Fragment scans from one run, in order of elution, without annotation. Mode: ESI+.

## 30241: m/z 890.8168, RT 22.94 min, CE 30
208.5409=87
213.7774=81
558.9247=100

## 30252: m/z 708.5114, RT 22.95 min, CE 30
125.8343=21
495.2667=79
551.3290=100
607.3878=48
663.4594=49

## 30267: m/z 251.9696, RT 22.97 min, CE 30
75.0015=18
85.0952=18
102.1273=100
133.9954=19
170.9053=19

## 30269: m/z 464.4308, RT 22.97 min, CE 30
54.7535=5
58.6021=5
65.2714=8
73.6208=8
74.0963=100
74.2502=6
78.8846=7
88.1119=10
124.1739=6
172.5388=6
356.5565=7

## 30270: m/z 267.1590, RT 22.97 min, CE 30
54.9075=100
57.6173=86
65.3706=100
174.2560=92

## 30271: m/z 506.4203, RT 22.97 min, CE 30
70.0952=62
78.9841=71
88.1119=100
108.0296=59
190.0002=61
282.9851=67
334.0354=66
436.1814=71

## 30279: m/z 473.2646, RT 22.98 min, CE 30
59.0603=100
260.1447=23

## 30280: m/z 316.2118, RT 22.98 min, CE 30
50.9395=96
81.9058=79
87.1139=84
88.1119=100
109.0178=83
113.8389=87
179.9919=86
316.2145=88

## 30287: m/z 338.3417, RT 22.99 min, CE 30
56.0086=27
107.9665=28
143.0303=26
168.0548=25
256.2638=39
338.3433=100

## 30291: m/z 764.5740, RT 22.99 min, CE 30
102.1276=100

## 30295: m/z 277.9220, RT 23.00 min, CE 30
107.9667=100
132.1391=36
138.8457=28
146.1535=60

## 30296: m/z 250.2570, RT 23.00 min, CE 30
118.1225=33
119.1261=30
132.1378=100
133.1420=85

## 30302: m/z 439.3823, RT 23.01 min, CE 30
60.1491=73
66.4325=97
74.9526=80
133.0858=91
136.6450=100
304.4475=85

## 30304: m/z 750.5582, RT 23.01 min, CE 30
88.1120=100

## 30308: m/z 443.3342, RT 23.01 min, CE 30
66.4472=33
112.2626=35
114.6765=40
141.7236=34
161.4460=33
289.4622=38
443.3340=100

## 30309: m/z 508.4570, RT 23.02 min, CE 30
88.1120=100
118.1230=49
361.9582=37
477.0254=27

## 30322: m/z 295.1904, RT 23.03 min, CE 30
63.0876=100
75.5312=97
88.2068=87
111.6578=90
122.1608=84
122.4888=88
289.8848=90

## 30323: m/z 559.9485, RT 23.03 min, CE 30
69.3419=32
107.5419=34
142.0984=33
354.1374=37
543.9073=100

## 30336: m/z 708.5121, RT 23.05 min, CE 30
480.8864=33
495.2660=60
551.3288=74
607.3935=100
663.4539=46

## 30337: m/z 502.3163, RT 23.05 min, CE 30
56.8280=28
66.0587=26
88.1121=100
89.5427=31
139.5650=30
169.6903=31
199.4697=28

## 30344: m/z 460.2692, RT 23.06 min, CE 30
119.0855=49
159.0652=100
229.6622=14
383.3152=64

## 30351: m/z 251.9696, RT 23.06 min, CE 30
102.1275=100
154.0311=18
175.9487=18
214.2281=17

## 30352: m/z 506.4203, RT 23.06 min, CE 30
55.9034=36
68.0225=36
71.9975=42
73.1034=39
76.0521=37
86.8739=38
88.1122=100
89.8662=36
107.1129=38
107.9350=39
148.0601=37
148.9668=35
171.1388=36
188.9286=40
238.0071=38
355.2963=38
386.4199=41
462.4600=36

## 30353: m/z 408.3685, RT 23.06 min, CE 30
61.9487=70
118.9855=55
195.1220=100
207.8266=58

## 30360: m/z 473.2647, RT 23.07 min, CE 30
54.7146=23
59.0604=100
66.6556=22
93.3388=25
102.1275=25
109.6183=22
171.7032=24

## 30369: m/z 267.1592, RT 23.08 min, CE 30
59.6431=100
66.8742=92
151.9003=100

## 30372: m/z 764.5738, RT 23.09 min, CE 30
102.1275=100

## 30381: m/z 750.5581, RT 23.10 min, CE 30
88.1120=100

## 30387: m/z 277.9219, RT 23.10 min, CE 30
51.6128=43
76.5929=41
79.7267=49
87.5868=44
98.3865=42
107.9665=100
146.1541=42
173.0235=47

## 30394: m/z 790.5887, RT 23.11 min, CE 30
89.0598=100
108.8797=34
133.0869=59
137.0425=32
307.7509=38
312.7144=34
471.4872=36
547.2753=35

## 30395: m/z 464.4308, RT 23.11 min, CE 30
58.8659=6
74.0963=100
88.1120=15
131.9575=6
142.2023=5

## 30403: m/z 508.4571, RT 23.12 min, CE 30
70.3687=24
88.1119=100
98.7377=27
118.1220=33

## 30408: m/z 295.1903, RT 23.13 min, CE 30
57.0701=100
79.8549=73
80.4684=78
102.2054=71

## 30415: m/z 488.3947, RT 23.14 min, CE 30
88.1122=100
177.1813=93
370.6950=94
414.4781=96

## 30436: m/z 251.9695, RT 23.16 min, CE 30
74.1412=18
74.3191=17
102.1275=100
122.1605=16
133.6964=18

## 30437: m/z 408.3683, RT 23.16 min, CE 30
52.9113=95
180.8186=99
248.3011=100
296.9289=96

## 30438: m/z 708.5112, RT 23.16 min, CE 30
83.1827=36
144.5706=30
145.8008=30
495.2686=87
551.3305=100
643.0114=39

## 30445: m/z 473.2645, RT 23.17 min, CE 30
59.0605=100
88.1125=21
185.1863=18
315.3670=20

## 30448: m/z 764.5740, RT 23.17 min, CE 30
102.1276=100
258.0034=3

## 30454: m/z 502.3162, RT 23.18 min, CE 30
63.9311=26
65.8872=26
88.1121=100
113.0762=24
476.3462=27

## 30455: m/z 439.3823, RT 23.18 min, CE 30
89.0592=85
102.1279=100
154.0874=96
199.0279=73
239.1489=78

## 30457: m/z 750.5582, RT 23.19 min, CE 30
88.1120=100

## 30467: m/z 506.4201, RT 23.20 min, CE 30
88.1118=100
143.7940=38
299.4277=34
341.9522=37

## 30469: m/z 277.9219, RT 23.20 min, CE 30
107.9667=100
136.1563=31
146.1536=51
175.8672=28
219.9923=28
245.2048=29

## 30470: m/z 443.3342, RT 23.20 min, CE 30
71.6305=20
104.2291=23
160.5861=21
289.0643=27
443.3347=100

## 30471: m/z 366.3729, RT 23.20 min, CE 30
75.9101=37
118.0837=38
202.7684=35
284.2951=71
366.3752=100

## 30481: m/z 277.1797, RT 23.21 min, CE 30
59.6684=51
61.5269=37
63.0751=35
107.9667=100
129.5031=43
237.5542=42

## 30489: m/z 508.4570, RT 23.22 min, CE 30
80.0127=29
88.1120=100
102.1275=28
118.1221=35
257.9987=31

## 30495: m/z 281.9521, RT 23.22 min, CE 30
104.9922=100
155.8957=37

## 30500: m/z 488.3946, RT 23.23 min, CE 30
88.1116=100
176.8713=87
300.9557=83
374.3063=91
447.1754=83

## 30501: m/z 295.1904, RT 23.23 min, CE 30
59.3631=99
241.9172=100

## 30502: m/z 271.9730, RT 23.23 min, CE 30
63.9194=60
104.9919=100
107.9663=58
228.9361=55
230.1507=64

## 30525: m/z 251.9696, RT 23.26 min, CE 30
94.8744=24
102.1276=100

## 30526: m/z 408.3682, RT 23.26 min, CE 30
61.7553=100
75.6207=93
78.0844=85
124.6232=92
181.1155=91

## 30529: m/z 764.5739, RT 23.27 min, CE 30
102.1275=100

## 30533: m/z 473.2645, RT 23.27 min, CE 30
52.4556=22
59.0603=100
114.5676=26

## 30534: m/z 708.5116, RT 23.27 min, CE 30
81.9593=33
119.1392=35
138.1413=41
219.1420=37
495.2681=79
551.3278=100
607.3918=58
663.4568=54

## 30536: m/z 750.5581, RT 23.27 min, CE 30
88.1120=100

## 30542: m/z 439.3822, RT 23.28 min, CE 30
65.1978=90
71.7243=86
84.9561=85
99.6295=96
214.2598=100
408.9603=91

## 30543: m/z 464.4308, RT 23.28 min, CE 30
74.0962=100
88.1126=7
128.0404=6
350.1205=6
379.9917=7

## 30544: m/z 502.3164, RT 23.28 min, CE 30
88.1119=100
93.5177=25
226.9865=25
281.4801=28

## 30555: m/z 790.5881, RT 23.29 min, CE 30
89.0593=85
127.0881=42
133.0864=100
286.0898=48
401.3438=41
432.6896=44
471.4001=36

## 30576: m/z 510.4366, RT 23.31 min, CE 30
136.7482=82
189.5791=89
235.4232=100

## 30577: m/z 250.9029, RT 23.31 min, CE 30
80.9473=21
107.9669=19
118.1226=56
119.1264=23
132.1385=100
133.1417=88

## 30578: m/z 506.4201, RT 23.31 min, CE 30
56.4809=33
59.7611=31
62.0829=33
72.5395=39
88.1119=100
145.5695=33

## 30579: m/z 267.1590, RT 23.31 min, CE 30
51.6034=100
65.1319=80
66.8054=90
85.7604=100
160.1144=94

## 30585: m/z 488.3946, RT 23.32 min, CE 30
88.1112=90
92.6254=100
107.5864=87
138.7930=97
422.9612=97

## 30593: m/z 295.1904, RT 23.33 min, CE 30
70.8910=84
91.8532=93
240.6286=100

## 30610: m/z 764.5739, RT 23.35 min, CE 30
102.1275=100

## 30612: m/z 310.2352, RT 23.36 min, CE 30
52.1478=44
56.6091=42
63.1913=45
81.3555=49
86.8578=41
111.0743=63
135.6344=42
207.5236=50
310.2367=100

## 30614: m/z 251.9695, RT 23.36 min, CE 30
63.9536=19
68.9917=18
88.1124=18
102.1276=100

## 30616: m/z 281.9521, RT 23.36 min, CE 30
87.1487=63
104.9923=100

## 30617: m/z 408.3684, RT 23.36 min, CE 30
73.7046=100
120.6381=89
126.5325=85
143.4138=96
183.2407=100

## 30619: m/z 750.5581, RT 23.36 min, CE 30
88.1120=100

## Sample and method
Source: Caenorhabditis elegans
MS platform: Thermo Orbitrap ID-X Tribrid
Study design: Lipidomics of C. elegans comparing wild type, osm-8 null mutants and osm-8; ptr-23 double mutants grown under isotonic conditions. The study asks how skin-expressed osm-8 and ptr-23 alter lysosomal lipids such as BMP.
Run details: time: day 1 adult; material: whole worms (day 1 adults); genotype: osm-8(dr170) mutant; medium: NGM plates with OP50, 51 mM NaCl; method: positive mode lipidomics, C18
Project: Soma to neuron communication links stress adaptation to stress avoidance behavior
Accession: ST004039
